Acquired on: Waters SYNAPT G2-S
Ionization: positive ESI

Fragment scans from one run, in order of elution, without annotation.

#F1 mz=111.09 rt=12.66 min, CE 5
strong (>30%): 111.09
medium (5-30%): 96.06 111.07

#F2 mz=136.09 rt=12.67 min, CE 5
strong (>30%): 65.45 98.96 113.07 119.16 136.09 136.12
medium (5-30%): 121.09

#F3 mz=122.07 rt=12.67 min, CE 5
strong (>30%): 77.04 122.07

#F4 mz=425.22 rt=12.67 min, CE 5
strong (>30%): 51.95 54.97 75.72 188.07 312.58 338.78 355.72 366.21 387.52 425.22

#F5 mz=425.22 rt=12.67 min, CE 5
strong (>30%): 71.99 98.99 262.50 281.11 425.23
medium (5-30%): 167.00 169.90 227.56 326.14 416.26

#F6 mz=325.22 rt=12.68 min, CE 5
strong (>30%): 63.30 65.67 214.53 255.35 325.22
medium (5-30%): 52.17 57.70 79.54 109.17 222.93

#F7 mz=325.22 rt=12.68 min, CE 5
strong (>30%): 61.07 117.05 205.14 271.22 280.33 282.19 301.03 306.97 325.13 325.21

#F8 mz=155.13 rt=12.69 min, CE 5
strong (>30%): 65.47 68.07 73.80 75.77 91.67 98.07 103.29 124.78 126.70 136.87

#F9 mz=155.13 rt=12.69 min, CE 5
strong (>30%): 155.13
medium (5-30%): 60.83 86.06 95.59 103.09 113.08 116.96 117.99 137.10 141.10

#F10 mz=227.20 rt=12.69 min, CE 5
strong (>30%): 74.65 86.88 102.45 105.17 137.47 145.24 176.82 197.33 206.91 227.21

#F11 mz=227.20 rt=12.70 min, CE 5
strong (>30%): 71.81 88.01 107.05 159.12 175.74 175.91 212.15 227.20
medium (5-30%): 89.04 111.55

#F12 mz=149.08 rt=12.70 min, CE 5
strong (>30%): 54.94 58.50 81.85 84.47 88.74 102.53 118.71 123.37 127.01 149.08

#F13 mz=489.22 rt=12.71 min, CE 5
strong (>30%): 154.17 421.43 431.52 482.87 489.21
medium (5-30%): 161.26 170.44 179.05 363.06 401.90

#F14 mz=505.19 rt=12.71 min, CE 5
strong (>30%): 121.07 151.03 171.09 238.81 433.14 469.17 496.37 504.88 505.19 505.34

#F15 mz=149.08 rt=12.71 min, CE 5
strong (>30%): 117.52 121.87
medium (5-30%): 80.31 89.95 92.04 115.51 123.58 149.07 149.08

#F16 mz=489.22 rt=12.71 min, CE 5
strong (>30%): 482.37 489.22
medium (5-30%): 128.39 129.24 177.11 259.25 269.24 313.40 387.18 396.21

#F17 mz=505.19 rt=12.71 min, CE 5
strong (>30%): 68.54 289.59 316.09 329.02 336.39 422.94 473.29 505.19 505.20 505.31

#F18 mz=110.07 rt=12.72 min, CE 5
strong (>30%): 82.38 110.07
medium (5-30%): 61.60 67.34 69.99 70.16 82.76 85.57 95.85 102.67

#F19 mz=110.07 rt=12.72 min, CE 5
strong (>30%): 109.08 110.07

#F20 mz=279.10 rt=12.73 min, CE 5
strong (>30%): 279.10
medium (5-30%): 67.03 146.86 201.05 202.05
weak (<5%): 61.81 61.95 100.79 165.05 261.29

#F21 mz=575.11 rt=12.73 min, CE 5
strong (>30%): 55.02 84.96 127.19 227.20 290.16 492.69 510.48 513.26 569.92 575.49

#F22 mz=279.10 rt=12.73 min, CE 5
strong (>30%): 279.10
medium (5-30%): 93.03 201.05
weak (<5%): 85.05 143.67 194.11 200.99 203.06 213.89 240.13

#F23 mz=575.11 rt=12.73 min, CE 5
strong (>30%): 170.09 176.21 252.20 373.17 385.96 575.12
medium (5-30%): 122.07 185.15 236.46 485.09

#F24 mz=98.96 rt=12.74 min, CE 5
strong (>30%): 52.68 65.67 66.45 70.79 71.02 75.94 79.99 80.77 90.23 91.76

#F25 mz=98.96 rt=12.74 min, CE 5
strong (>30%): 67.39 99.05

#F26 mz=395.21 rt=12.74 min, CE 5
strong (>30%): 60.30 71.60 100.81 117.91 157.04 168.41 216.11 227.06 251.40 395.21

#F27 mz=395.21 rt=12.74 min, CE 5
strong (>30%): 57.93 168.33 169.14 195.54 354.28 395.17 395.22 395.23
medium (5-30%): 145.20 189.30

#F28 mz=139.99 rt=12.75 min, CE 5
strong (>30%): 65.91 98.96 105.38 131.48
medium (5-30%): 62.07 84.74 105.03 107.20 112.93 140.19

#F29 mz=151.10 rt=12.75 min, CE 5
strong (>30%): 58.18 111.08 151.10
medium (5-30%): 126.10

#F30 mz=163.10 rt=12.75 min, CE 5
strong (>30%): 66.03 82.27 96.07 122.96 123.97 124.10 124.97 135.08 138.10 149.08
